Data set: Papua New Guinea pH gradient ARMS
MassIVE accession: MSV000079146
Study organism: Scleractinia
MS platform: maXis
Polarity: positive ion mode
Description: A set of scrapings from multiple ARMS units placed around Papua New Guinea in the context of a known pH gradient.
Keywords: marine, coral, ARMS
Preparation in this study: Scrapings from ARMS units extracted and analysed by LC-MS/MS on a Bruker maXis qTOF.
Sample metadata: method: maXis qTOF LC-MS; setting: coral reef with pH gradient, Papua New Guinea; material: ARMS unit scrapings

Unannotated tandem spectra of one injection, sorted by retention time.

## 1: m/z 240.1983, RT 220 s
 ProductMz  Abundance
=====================
  109.1014         26
  117.1060         24
  133.0569         23
  136.1113         25
  137.0953         25
  150.1232         23
  166.1476         25
  194.1900         77
  197.1700         23
  202.1869         47
  203.1757         26
  208.1886         75
  210.1816         45
  216.1845         30
  216.2089         24
  217.1932        100
  218.1918         24
  222.1855         85
  230.1991         78
  231.1898         84
  238.1747         25
  240.2007         25

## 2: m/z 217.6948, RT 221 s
 ProductMz  Abundance
=====================
  112.1101         49
  116.9381         65
  117.0694         63
  128.0424         61
  141.0356         80
  146.0955         49
  152.9479         52
  160.0908         56
  161.0642         48
  164.9952         39
  176.9163         55
  187.1510         39
  193.0724         68
  194.1912         53
  206.0367         48
  208.1845         52
  209.1823         64
  210.1850        100
  216.1738         55

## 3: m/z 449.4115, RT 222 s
 ProductMz  Abundance
=====================
  146.0642         10
  153.0464         12
  199.1254         11
  212.2002         11
  214.9290         10
  219.0714         11
  225.2023         26
  227.1058         10
  235.9111         11
  238.2153         34
  243.9348         15
  250.9502         10
  254.9860         11
  278.9051         12
  313.0329         15
  318.1273         16
  318.8128         11
  325.9234         12
  373.8536         14
  443.3286         12
  447.3899         12
  449.4098        100

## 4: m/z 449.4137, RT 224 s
 ProductMz  Abundance
=====================
  133.0867         15
  142.0656         13
  146.0666         15
  158.1001         13
  173.0981         12
  179.1282         12
  185.0847         16
  224.1992         13
  225.1963         12
  228.2048         17
  232.0753         12
  236.2015         13
  243.0591         12
  254.0303         13
  254.1667         13
  267.1107         15
  270.1277         13
  279.1245         12
  293.1548         14
  431.3954         15
  447.3902         21
  449.4078        100

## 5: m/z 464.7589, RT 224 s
 ProductMz  Abundance
=====================
  105.0641         81
  118.0685         88
  128.1241         89
  141.0663         97
  145.0893         97
  159.0956         98
  187.0965         97
  254.1628         95
  265.2955         89
  285.1220         81
  303.1925         84
  306.2009         94
  307.1454        100
  351.1818         88
  356.9186         95
  359.0762         98
  389.4472         91
  437.1195         81
  439.0564         86
  443.8651         86
  447.4067         86
  461.2906         98

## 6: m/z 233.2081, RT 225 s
 ProductMz  Abundance
=====================
  111.0946         20
  123.1167         21
  127.0720         20
  145.0198         20
  163.0250         23
  168.9839         21
  174.1609         20
  187.1836         24
  194.1927         24
  197.1671         23
  201.2034         20
  206.1923         20
  208.1914         28
  210.0582         24
  210.2018        100
  215.1968         22
  222.2109         20
  223.1930         42
  224.2054         41
  231.1834         20
  231.2083         55
  233.2044         21

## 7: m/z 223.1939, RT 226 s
 ProductMz  Abundance
=====================
   96.0848         36
   99.9703         14
  101.9513         51
  102.9431         14
  137.9587         15
  138.0405         16
  158.9746         15
  159.9422         14
  180.1818         17
  181.1501         17
  182.1506         14
  187.1672         21
  192.1866         15
  202.9686         17
  206.1913         34
  209.1736         17
  209.2061         15
  210.1853         24
  211.1917         31
  215.1945         15
  216.2051         57
  223.1916        100

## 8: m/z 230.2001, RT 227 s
 ProductMz  Abundance
=====================
   88.9591         21
   98.0968         19
  108.0407         19
  110.0924         18
  110.9729         19
  116.0981         18
  133.1371         22
  140.9150         32
  159.0323         19
  167.1482         18
  174.1582         17
  208.2057         18
  209.1806         19
  215.0544         18
  217.1960         30
  219.1957         19
  222.2074         39
  223.1941        100
  224.2010         38
  225.1992         23
  226.1784         23
  228.2318         18

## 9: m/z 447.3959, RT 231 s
 ProductMz  Abundance
=====================
  107.9643         10
  144.0963         11
  150.0160         11
  156.8889         11
  206.9232          9
  210.2170         13
  223.1930         17
  224.1971         11
  244.0313         11
  250.9756         10
  265.0494         11
  296.8672         11
  305.9747          9
  310.3382         16
  316.1570         10
  342.9292         10
  379.9196         10
  427.3635         10
  429.3900         13
  431.2519         10
  444.1715         10
  447.3947        100

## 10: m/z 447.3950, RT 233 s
 ProductMz  Abundance
=====================
  206.0339          8
  206.1539          8
  208.8803         10
  212.2011          7
  222.1823         11
  223.1910         13
  226.2101          8
  237.1998          8
  238.1745         10
  238.2185          9
  239.2178          9
  244.1837          8
  245.1051          8
  247.0907         11
  249.9394          8
  265.2276          9
  321.1804          9
  322.9519          9
  327.9927         12
  357.9046          7
  425.7728          7
  447.3952        100

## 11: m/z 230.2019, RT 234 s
 ProductMz  Abundance
=====================
   95.0867          9
  124.1169          9
  127.1034          9
  131.1081          9
  154.1390         11
  160.1427         17
  167.1506         13
  195.1769         10
  201.1779          9
  208.2073         12
  209.1924         19
  211.1904         10
  216.1843         11
  220.2040         11
  221.1956         13
  221.2149          9
  222.1899         15
  223.1947         26
  224.2023         26
  225.2089         14
  227.1897          9
  230.2004        100

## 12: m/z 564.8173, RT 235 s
 ProductMz  Abundance
=====================
  159.0887         10
  168.9399         12
  215.1437         25
  216.1484         15
  229.0714         10
  250.1469         11
  256.1663         10
  317.1342          9
  373.8959          9
  386.9181          9
  447.3966         60
  448.3986        100
  449.3956         18
  451.4189          9
  454.8376          9
  458.2522         10
  467.4074         16
  468.3917         11
  495.8842          9
  506.2773         12
  516.5067         12
  549.3286         11

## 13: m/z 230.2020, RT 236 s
 ProductMz  Abundance
=====================
   96.0828          7
  119.1174          9
  126.1247          7
  160.1452         14
  166.1577          8
  167.1545          7
  168.1608          7
  174.1502          7
  180.1725         10
  194.1856         12
  196.1683         13
  199.0549          7
  208.2049         15
  209.1952         36
  210.1856         20
  216.1839          7
  220.2052         11
  222.1854         20
  223.1949         31
  224.1980          9
  225.2032          8
  230.1993        100

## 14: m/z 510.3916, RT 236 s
 ProductMz  Abundance
=====================
   99.0808          7
  112.0721          8
  120.0799         14
  121.0956          6
  199.1055          6
  239.2267          6
  242.1630          7
  290.0992          6
  292.9126          7
  320.1820          6
  332.8106          6
  363.8964          7
  376.9109          6
  379.8840          6
  392.9973          6
  447.3955        100
  447.4862          7
  448.3927         33
  449.3925          6
  450.2522          6
  450.4218          6
  506.3618          6

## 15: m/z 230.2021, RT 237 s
 ProductMz  Abundance
=====================
   96.0785          8
  105.0742          8
  110.0947          7
  126.1292          8
  128.1669          8
  139.1323          9
  145.1348          8
  152.1391          7
  160.1529          8
  161.1323          7
  165.0146          8
  167.1492         10
  196.1698         27
  206.1394         11
  208.1922         14
  209.1949         66
  210.1842         24
  222.1868         18
  223.1936         57
  223.2265         11
  224.2029         21
  230.2008        100

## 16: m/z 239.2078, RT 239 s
 ProductMz  Abundance
=====================
  135.1148         20
  153.1350         19
  160.1411         21
  170.0100         31
  188.1706         22
  189.1655         20
  194.1856         21
  195.1881         19
  201.1847         19
  202.1869         22
  212.1894         23
  215.1958        100
  222.1782         23
  222.2033         36
  224.2059         19
  226.1830         40
  229.1939         40
  230.2026         41
  234.2340         21
  236.2229         22
  237.2150         19
  239.2054         39

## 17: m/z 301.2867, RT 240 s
 ProductMz  Abundance
=====================
  101.9501         16
  115.0540         12
  121.0870         12
  123.0152         15
  132.0555         11
  141.0451         14
  143.0351          9
  154.0624         12
  155.0793         14
  170.1943          9
  172.1210         16
  176.0993         14
  189.0424          9
  202.9176          7
  220.1007         16
  224.2010         20
  224.2367        100
  225.2398         32
  233.9893         13
  241.1423         13
  284.2583         12
  285.2591          8

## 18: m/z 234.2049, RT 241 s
 ProductMz  Abundance
=====================
   95.0837         17
   97.9884         17
  108.0904         19
  122.1027         17
  132.1294         19
  135.1147         16
  138.1279         19
  147.1317         16
  148.1158         16
  155.0818         17
  168.1403         16
  208.2032         25
  209.1965         84
  214.1915         22
  218.1945         17
  221.2152         17
  222.1883         52
  223.1924        100
  224.2038         40
  225.1964         52
  232.2039         32
  234.2015         32

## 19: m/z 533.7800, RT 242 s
 ProductMz  Abundance
=====================
  116.0746         16
  130.0669         16
  132.0831         15
  132.9835         13
  159.0929         22
  202.0710         16
  205.1009         25
  212.1403         14
  302.1490        100
  303.1558         24
  303.1859         13
  324.6853         13
  383.2023         15
  388.0036         14
  396.9612         17
  409.7309         14
  428.1333         16
  431.7358         13
  463.1950         14
  464.2940         22
  480.2419         18
  518.2642         22

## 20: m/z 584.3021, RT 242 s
 ProductMz  Abundance
=====================
  107.9705         14
  111.0444         15
  130.0621         13
  165.1027         16
  183.1164         15
  206.1082         14
  241.1292         21
  242.1400         14
  256.1666         14
  259.1758         14
  273.1423         16
  302.1494        100
  303.1541         29
  340.6996         17
  345.2477         15
  433.7312         16
  482.2591         14
  488.2693         13
  489.2725         15
  491.3569         13
  566.5479         14
  568.2877         17

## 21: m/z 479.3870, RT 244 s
 ProductMz  Abundance
=====================
  112.0869          5
  131.0899          5
  144.0126          7
  178.1281          6
  185.1037          5
  191.1167          6
  211.1485          9
  225.1140          5
  233.1662         10
  234.1704          6
  245.1236          6
  253.1303          6
  255.1290          5
  326.9985          5
  415.0653          5
  425.3333          5
  443.3658         14
  444.3732         14
  461.3729         42
  462.3741         10
  477.4097          7
  479.3843        100

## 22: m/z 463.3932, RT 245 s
 ProductMz  Abundance
=====================
  119.0849          8
  120.0773          8
  133.0890          8
  161.1324         10
  182.9951          8
  191.1195         10
  224.2000          8
  226.2189         10
  236.1989         15
  238.2160          8
  250.0871          9
  262.8958          8
  293.0288          8
  346.2466         11
  349.4051          9
  427.3592         15
  445.3831         10
  446.4138         10
  459.3948          8
  460.3422          9
  461.4110         82
  463.3915        100

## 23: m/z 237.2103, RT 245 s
 ProductMz  Abundance
=====================
  115.9995         16
  139.1324         16
  145.1181         20
  147.1245         16
  158.1202         17
  163.0403         17
  166.1425         16
  173.1422         31
  178.1520         18
  194.1551         19
  194.1908        100
  208.1868         65
  208.2134         20
  209.1909         18
  209.2111         17
  216.2038         89
  221.1983         16
  222.1876         53
  224.2054         20
  227.2048         17
  230.2017         76
  237.2094         28

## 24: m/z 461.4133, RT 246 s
 ProductMz  Abundance
=====================
  107.9663         10
  115.0754          9
  141.0546          9
  142.0609         12
  148.0747          9
  162.0863          8
  209.9573          8
  212.2039          9
  222.1842         17
  236.2007         14
  238.1724         12
  250.2262         10
  261.1209         10
  278.1479         10
  291.9363          9
  318.8768         10
  328.8607          8
  342.1225          9
  354.9138          9
  363.1532          8
  445.4077         10
  461.4131        100

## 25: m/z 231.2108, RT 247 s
 ProductMz  Abundance
=====================
   96.1063          2
  109.1036          3
  125.1011          2
  144.0795          2
  146.1436          2
  168.1752          2
  181.1806          2
  182.1546          2
  195.1832          4
  196.1673          3
  202.1841          3
  208.2040          4
  209.1982         10
  210.1839         10
  211.1863          3
  217.1893          4
  222.2006          6
  223.1930         13
  224.2005         12
  229.1945          2
  231.2089        100

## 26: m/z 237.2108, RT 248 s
 ProductMz  Abundance
=====================
   96.0834          9
  101.9541          9
  105.0763         10
  125.1211         10
  135.1148         10
  138.1272         11
  145.1325         10
  160.1411          9
  166.1399         10
  173.1460         11
  180.1552         10
  181.1744         10
  208.1829         11
  208.2087         21
  210.2400         10
  216.2052        100
  217.2083         11
  217.9535          9
  222.2201         15
  229.2161         10
  230.2019         62
  237.2079         44

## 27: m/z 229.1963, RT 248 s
 ProductMz  Abundance
=====================
  105.9410         58
  110.0972         43
  121.1045         39
  127.1102         38
  131.1195         42
  145.9608         38
  164.9441         43
  174.9498         38
  179.1469         42
  188.1515         42
  208.1862         76
  208.2078         67
  209.1949        100
  210.1870         58
  213.2053         44
  217.1929         46
  220.2072         59
  221.1924         41
  223.2193         42
  223.9706         39
  224.2046         69
  226.1800         62

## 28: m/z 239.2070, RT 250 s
 ProductMz  Abundance
=====================
   99.1006         14
  119.1130         17
  133.1140         15
  138.1340         15
  160.9882         17
  167.1493         15
  174.1318         16
  174.9232         17
  194.1874         23
  197.0384         15
  206.1871         40
  208.1858         30
  210.1837         23
  216.2048        100
  217.1929         15
  221.1946         17
  222.1890         39
  222.2273         15
  229.2097         20
  230.1936         35
  234.2295         19
  237.2124         27

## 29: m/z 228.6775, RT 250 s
 ProductMz  Abundance
=====================
   96.0796         76
  107.0837         73
  108.0592         70
  116.0851         77
  125.0319         75
  130.9507         65
  146.1314         60
  150.1303         63
  163.9409         67
  165.1279         60
  166.1576         72
  178.0429         63
  186.9683         76
  195.0794         71
  196.1677        100
  204.9598         76
  208.1786         62
  211.1786         62
  218.1957         66
  221.9703         68
  222.2153         72
  224.1966         73

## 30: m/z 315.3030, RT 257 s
 ProductMz  Abundance
=====================
   95.0845          9
   98.0965         12
  108.0901         10
  109.0689         14
  112.9945         10
  124.1077         10
  130.9984         10
  143.0394         10
  143.1537         10
  159.0420         14
  168.0792         11
  170.1961         14
  215.1006         10
  218.9530          9
  224.2113         11
  224.2381         12
  232.2081         11
  238.2505        100
  239.2555         64
  246.0961         12
  253.8584         10
  309.1323         10

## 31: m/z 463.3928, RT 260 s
 ProductMz  Abundance
=====================
  142.0536          2
  173.9140          3
  185.1334          2
  189.0834          2
  206.1933          4
  212.1922          3
  222.1837          4
  233.0828          2
  236.1678          2
  241.2102          2
  315.9055          2
  377.3401          2
  394.3362          2
  417.7372          3
  427.3626          3
  437.3856          2
  443.3972          2
  445.3796         47
  446.3844         14
  447.3815          4
  461.4131          4
  463.3902        100

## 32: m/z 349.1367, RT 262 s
 ProductMz  Abundance
=====================
  115.0068         57
  141.0495         40
  158.9693         40
  173.0435         43
  174.9256         74
  179.0879         43
  180.0079         43
  184.0785         50
  187.0362         43
  206.9313         49
  207.0086         41
  212.1628         48
  219.0650         40
  231.2145         46
  235.0829         43
  248.8983         46
  265.0746         47
  291.2707         46
  293.8940         43
  302.9181         42
  318.9329         41
  347.2311        100

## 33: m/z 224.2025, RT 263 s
 ProductMz  Abundance
=====================
   84.9451         12
   95.0865         16
   97.0665         14
  101.9017         15
  101.9499         22
  102.9490         14
  123.1209         18
  142.9803         13
  144.0004         12
  160.9932         13
  174.8968         12
  180.9250         15
  185.0249         13
  188.9299         13
  201.1774         14
  205.2001         14
  207.9920         14
  208.2037         20
  210.1877         18
  219.0681         16
  222.1838         23
  224.2018        100

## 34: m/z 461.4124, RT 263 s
 ProductMz  Abundance
=====================
  145.1011         12
  174.0818         16
  177.1120         12
  187.0828         12
  215.1096         18
  216.0739         15
  226.1766         17
  252.2346         15
  252.8861         18
  264.8836         17
  264.9937         12
  268.9446         14
  280.1324         15
  310.1552         15
  334.9195         15
  343.1017         15
  354.1936         15
  363.1677         13
  378.1287         15
  398.2420         15
  459.3130         13
  461.4099        100

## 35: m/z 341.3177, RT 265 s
 ProductMz  Abundance
=====================
  105.0680         14
  124.1144         28
  139.0078         13
  155.0642         13
  182.1880         16
  183.1887         14
  192.9642         14
  193.1522         19
  209.1330         18
  212.1253         13
  216.1090         14
  231.1995         17
  239.0573         15
  250.2510        100
  251.2572         19
  261.0110         15
  267.2812         17
  268.2726         13
  291.1032         14
  298.2053         17
  324.2328         21
  324.2946         13

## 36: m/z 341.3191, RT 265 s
 ProductMz  Abundance
=====================
   86.0975          6
   95.0826         10
  109.1036          5
  123.1187          6
  124.1137         36
  128.0383          5
  163.1136          5
  179.8504          6
  181.0320          5
  182.1910          9
  186.9436          5
  207.0343          6
  228.0360          5
  250.1055          6
  250.2526        100
  251.2553         38
  256.2306          6
  257.9015          6
  267.2824          7
  268.2836          6
  324.2956         15
  325.2961          5

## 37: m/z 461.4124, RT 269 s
 ProductMz  Abundance
=====================
  115.0518         18
  129.0968         19
  130.0324         16
  132.0806         18
  159.0950         14
  173.0777         16
  179.1281         14
  210.9907         14
  225.2111         14
  227.1079         14
  233.0949         16
  236.2441         14
  247.1404         18
  279.9594         14
  309.6685         20
  319.1075         14
  350.8944         14
  375.1898         15
  401.7130         17
  439.1978         17
  443.4069         17
  461.4126        100

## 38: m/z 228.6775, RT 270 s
 ProductMz  Abundance
=====================
  100.9558         39
  108.0677         50
  109.0630         44
  114.0912         44
  117.0307         41
  119.0915         44
  121.1050         41
  129.0721         44
  132.9284         39
  138.1366         43
  141.1492         40
  145.9248         47
  154.0180         46
  162.9438         53
  167.1471         41
  179.1523         42
  189.1602         43
  198.1101         52
  204.9555         41
  222.1843         41
  224.2059        100
  226.2190         46

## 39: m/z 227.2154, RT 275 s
 ProductMz  Abundance
=====================
   99.9684         19
  101.9499         19
  109.0630         19
  113.9615         21
  137.1255         24
  143.9958         20
  145.1013         25
  148.9623         20
  161.0238         19
  161.9697         20
  162.1394         18
  163.9462         21
  168.0745         22
  169.9114         19
  173.1389         21
  175.1419         19
  183.1687         20
  215.1741         23
  216.1854         22
  222.0536         19
  222.1841         19
  225.2062        100

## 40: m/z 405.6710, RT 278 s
 ProductMz  Abundance
=====================
  127.0321        100
  128.0308         29
  178.9924         30
  208.1416         31
  215.9251         32
  232.9280         32
  270.9821         28
  275.0564         29
  279.9630         29
  282.9043         32
  317.1094         28
  343.1613         39
  343.6554         36
  357.1141         34
  359.2384         29
  366.1667         29
  366.6564         50
  367.1473         76
  374.6707         28
  388.2310         31
  397.1667         34
  405.6679         38

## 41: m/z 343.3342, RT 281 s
 ProductMz  Abundance
=====================
   97.0726          5
   98.0981          8
  121.1001          4
  123.1212          4
  135.1009          4
  137.0926          4
  174.0245          5
  184.2061         21
  185.2081          6
  189.9356          5
  192.1913          4
  252.2691        100
  253.2726         38
  254.2811          8
  254.9194          4
  269.2965         28
  281.1198          4
  289.7709          5
  291.1276          4
  299.1312          4
  326.2995          8
  343.3332          6

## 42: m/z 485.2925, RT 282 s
 ProductMz  Abundance
=====================
  158.0826          5
  170.0826          6
  199.0579          6
  220.9487          6
  227.1351          5
  308.1715          6
  334.8507          5
  337.2547         14
  338.2589          6
  363.0164          5
  412.2838        100
  413.2874         27
  430.2970         29
  431.3022          5
  432.2881          5
  434.1203          5
  448.3167          6
  449.3042          8
  466.3175          5
  467.2773          5
  470.2914          8
  474.2530          8

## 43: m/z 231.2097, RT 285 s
 ProductMz  Abundance
=====================
  105.0069          7
  107.0870          7
  137.1277          9
  144.9909          7
  154.1092          6
  160.9328          6
  169.1323          7
  189.1243          6
  191.1578          6
  193.0544          7
  195.1601          7
  203.1051          7
  208.2026         10
  209.1895          6
  210.1821          6
  211.1989          8
  212.2182          8
  214.1971          7
  217.2038          9
  222.2014         12
  222.2077         11
  231.2083        100

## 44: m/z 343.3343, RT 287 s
 ProductMz  Abundance
=====================
   99.1006         11
  110.9750         15
  140.9126         10
  145.1060         16
  154.0524         11
  156.0100         12
  191.0698         11
  198.2225         12
  207.1276         13
  209.0555         13
  213.0511         12
  252.2674         20
  266.2839        100
  267.2882         35
  269.2876         14
  273.1386         18
  283.3075         24
  284.1440         14
  299.8574         12
  319.0151         12
  323.2197         12
  326.3076         14

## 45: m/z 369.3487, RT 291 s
 ProductMz  Abundance
=====================
  133.1028          9
  141.0522         13
  162.9082         11
  187.1510          9
  189.0397          9
  191.1030         12
  205.1948         12
  208.9118         11
  210.2314         14
  218.1593         16
  224.9247         13
  233.0009         10
  233.0647         10
  245.2328         10
  267.1400         11
  276.2687          9
  278.2840        100
  279.2882         41
  282.0214         12
  295.3089         39
  309.3012         11
  344.2055         11

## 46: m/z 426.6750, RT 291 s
 ProductMz  Abundance
=====================
  125.0988         14
  142.0567         13
  158.9622         13
  178.0963         15
  246.1187         15
  295.1619         13
  313.3816         17
  338.1585         13
  345.1476         12
  360.6658         14
  365.1761         14
  372.1625         15
  374.6690         20
  375.0668         14
  381.1573         16
  396.6643        100
  397.1638         34
  397.3378         14
  397.6711         51
  398.1413         14
  398.6758         13
  412.6766         13

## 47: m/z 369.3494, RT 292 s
 ProductMz  Abundance
=====================
  107.0851         12
  124.1125         10
  135.1148         11
  149.1300         15
  161.1274         12
  165.0285         10
  170.9949         12
  191.1003         11
  194.1967         11
  195.1047         11
  198.9120         10
  212.9293         12
  236.9393         16
  250.2477         10
  278.2834        100
  278.7689         11
  279.2875         32
  295.3098         18
  296.3138         27
  301.0859         12
  352.3235         13
  369.3536         11

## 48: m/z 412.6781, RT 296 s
 ProductMz  Abundance
=====================
  124.0858         21
  127.0336        100
  142.0551         23
  169.0460         22
  264.7027         23
  310.3801         23
  325.2339         22
  327.9817         22
  330.1405         23
  356.1370         21
  365.1469         24
  373.1408         23
  373.6623         58
  374.1579         23
  374.6608         35
  383.6576         23
  386.9416         20
  390.1701         23
  395.1746         21
  404.1751         40
  404.6544         24
  412.6736         23

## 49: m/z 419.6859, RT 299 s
 ProductMz  Abundance
=====================
  107.9643         18
  141.0485         19
  155.0770         19
  165.0925         20
  281.1267         18
  287.9480         23
  318.2661         20
  337.1458         18
  343.1248         22
  344.1725         19
  346.2358         17
  348.9667         24
  375.6918         22
  376.1587         23
  381.1483         29
  388.1723         20
  389.1689         17
  389.6757        100
  390.1767         50
  390.6622         19
  403.6707         19
  411.6508         19

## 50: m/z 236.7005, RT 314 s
 ProductMz  Abundance
=====================
  111.9710          8
  116.0530         27
  132.1286         12
  136.0810         11
  146.1266         11
  152.9478          9
  153.1326         10
  168.1415         12
  180.1711          8
  195.1740         10
  208.1788          9
  208.2046          9
  209.1933         28
  210.1859          8
  211.1874          9
  212.9523         10
  213.1818         10
  214.1917          9
  220.2038          8
  222.1820         18
  223.1930        100
  224.1984         29

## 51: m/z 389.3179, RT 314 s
 ProductMz  Abundance
=====================
   97.9903         16
  119.0892         14
  126.0175         14
  140.1459         16
  143.0849         13
  178.1625         12
  190.1576         15
  256.9184         12
  260.9181         20
  262.1153         12
  269.0395         14
  274.0966         13
  291.2122         13
  301.9115         14
  328.2638         27
  332.2627         21
  343.9356         13
  346.2738        100
  346.3078         18
  347.2751         30
  386.2096         12
  387.2983         34

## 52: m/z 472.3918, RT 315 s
 ProductMz  Abundance
=====================
  128.9521          8
  142.0560          7
  149.0934          6
  183.0623          8
  204.0132          6
  210.1821          8
  222.1602          8
  238.2090          6
  286.9251          6
  305.0560          8
  311.9210          6
  321.9794          7
  337.2987          7
  360.9111          7
  367.1154          6
  391.3304          6
  443.3618          7
  445.3790        100
  446.1696          9
  446.3822         22
  447.3940         10
  457.3620          6

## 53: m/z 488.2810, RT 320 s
 ProductMz  Abundance
=====================
  104.1051        100
  125.1342         16
  166.0652         15
  184.0720         30
  184.1057         18
  206.2020         13
  220.9189         14
  233.1373         16
  241.9090         16
  259.0823         17
  284.2310         13
  305.2087         13
  316.9533         16
  330.1328         14
  332.1537         14
  355.1082         15
  365.8769         15
  431.2263         13
  460.4012         13
  461.4181         13
  462.3684         13
  469.8178         13

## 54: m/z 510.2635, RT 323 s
 ProductMz  Abundance
=====================
  140.1411         18
  161.1322         18
  168.0820         21
  175.0390         17
  184.0736        100
  184.8680         12
  185.0788         25
  220.9397         15
  260.1790         15
  264.9096         20
  271.1620         14
  290.8725         14
  300.9162         12
  304.9099         13
  311.2498         12
  318.0666         12
  348.8877         21
  375.2050         12
  383.1414         14
  402.2914         16
  439.1809         12
  453.2299         12

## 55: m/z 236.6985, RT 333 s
 ProductMz  Abundance
=====================
   96.0770         12
  119.0806         14
  129.0178         18
  138.1248         12
  147.1148         11
  147.1317         18
  165.1486         13
  181.0672         11
  189.1710         14
  195.0352         12
  195.1830         13
  207.9665         14
  208.1984         14
  209.1980         46
  210.1919         12
  210.2140         14
  214.1915         13
  221.2122         13
  222.1901         20
  223.1931        100
  224.1967         26
  227.1837         11

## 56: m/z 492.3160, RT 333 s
 ProductMz  Abundance
=====================
   98.9561          4
   99.0472          5
  104.1092          5
  105.1089          4
  125.0040         10
  135.1171          4
  147.1172          4
  158.9621          4
  161.0617          4
  166.0629          4
  167.0723          3
  184.0739        100
  185.0765         18
  186.0770          8
  220.9340          4
  309.8929          5
  334.9091          4
  367.7985          4
  374.8856          5
  404.8266          4
  428.1864          4
  475.2954          4

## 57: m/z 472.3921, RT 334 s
 ProductMz  Abundance
=====================
  117.0695          9
  188.0560          8
  225.0472          8
  225.8899          7
  239.0855          6
  273.0403          7
  301.1032          8
  312.1217          9
  312.2202          7
  337.0762          9
  345.8654          7
  357.6825          7
  398.2207         26
  412.8425          7
  416.3406          7
  431.1941          7
  432.9356          8
  445.3294          7
  445.3784        100
  446.3851         36
  447.3843         13
  472.3899         23

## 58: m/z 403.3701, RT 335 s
 ProductMz  Abundance
=====================
   98.0988          8
  107.0872          8
  114.0922         45
  131.1180          8
  133.1005         10
  135.1195         10
  143.1175        100
  144.1227         14
  150.1355          8
  160.0556         10
  163.1522          9
  169.0177          8
  175.1552         10
  189.0590         10
  210.9708          8
  221.1354          8
  267.1694          8
  271.9759          8
  319.2253          8
  361.1725          8
  387.2316         10
  403.3687          8

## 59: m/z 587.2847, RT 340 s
 ProductMz  Abundance
=====================
  173.0792         62
  174.0802         12
  184.0681          6
  268.0742          6
  322.1902          7
  347.0949          6
  356.9523          6
  375.2940          6
  383.1184          6
  405.0667          5
  405.9885          5
  437.1909        100
  438.1955         57
  439.2087          6
  440.1912          5
  461.1963          5
  462.3339          7
  482.4549          5
  525.2590          5
  527.2678          5
  585.3644          5
  587.2824          5

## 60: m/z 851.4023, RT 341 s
 ProductMz  Abundance
=====================
  226.9468          4
  243.9409          5
  414.9840          5
  434.3900          5
  437.0029          8
  437.1953        100
  437.6873          4
  438.1974         45
  439.1593          6
  439.2019         13
  439.3357          5
  440.1955          4
  441.8840          7
  453.1795          5
  464.3130          5
  478.2677          6
  524.8441          5
  752.3871          5
  767.4023          4
  776.2708          4
  808.3452          4
  809.4207          4
